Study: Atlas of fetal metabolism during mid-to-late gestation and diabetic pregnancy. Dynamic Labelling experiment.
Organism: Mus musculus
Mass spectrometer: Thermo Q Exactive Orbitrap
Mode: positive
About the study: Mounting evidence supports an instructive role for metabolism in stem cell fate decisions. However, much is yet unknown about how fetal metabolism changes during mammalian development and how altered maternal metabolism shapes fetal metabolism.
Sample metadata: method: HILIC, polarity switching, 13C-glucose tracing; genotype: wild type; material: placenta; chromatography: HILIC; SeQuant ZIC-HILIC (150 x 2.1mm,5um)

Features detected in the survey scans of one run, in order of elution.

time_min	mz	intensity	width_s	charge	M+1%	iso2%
20.33	212.0619	3.4e3	33	-	-	-
20.33	206.0666	3.4e3	216	-	-	-
20.33	79.0241	3.4e3	30	-	-	-
20.33	322.9214	3.0e3	26	-	-	-
20.33	124.0505	2.6e3	26	-	-	-
20.44	104.0708	7.6e4	43	-	-	-
20.44	112.0755	5.6e3	23	-	-	-
20.44	594.8059	3.6e3	27	-	-	-
20.44	199.0958	2.6e3	23	-	-	-
20.49	95.0607	7.3e4	66	-	-	-
20.49	400.8818	1.1e4	352	-	-	-
20.49	354.2092	3.6e3	153	-	-	-
20.49	116.1071	3.5e3	33	-	-	-
20.49	534.8397	2.9e3	20	-	-	-
20.55	88.0761	8.6e4	149	-	-	-
20.55	356.8907	5.3e3	202	-	-	-
20.55	85.0652	3.5e3	46	-	-	-
20.55	141.0656	3.2e3	46	-	-	-
20.55	191.1637	2.9e3	23	-	-	-
20.55	282.9246	2.8e3	20	-	-	-
20.55	493.8639	2.6e3	33	-	-	-
20.60	179.9901	1.5e4	284	-	-	-
20.66	209.0684	1.7e4	325	-	-	-
20.66	212.0720	3.7e3	23	-	-	-
20.66	277.0942	3.5e3	60	-	-	-
20.66	454.8135	3.3e3	46	-	-	-
20.66	786.7801	3.3e3	60	-	-	-
20.66	300.8845	2.6e3	33	-	-	-
20.72	297.9593	2.9e4	332	-	-	-
20.72	545.9971	7.3e3	266	-	-	-
20.72	394.8756	4.7e3	223	-	-	-
20.72	517.8625	3.1e3	30	-	-	-
20.72	204.1226	3.0e3	46	-	-	-
20.72	83.0860	3.0e3	70	-	-	-
20.77	120.0236	9.1e4	50	-	-	-
20.77	572.8250	6.2e3	237	-	-	-
20.77	352.9366	5.4e3	291	-	-	-
20.77	112.0756	5.3e3	17	-	-	-
20.77	262.1430	3.6e3	83	-	-	-
20.77	153.0656	3.1e3	30	-	-	-
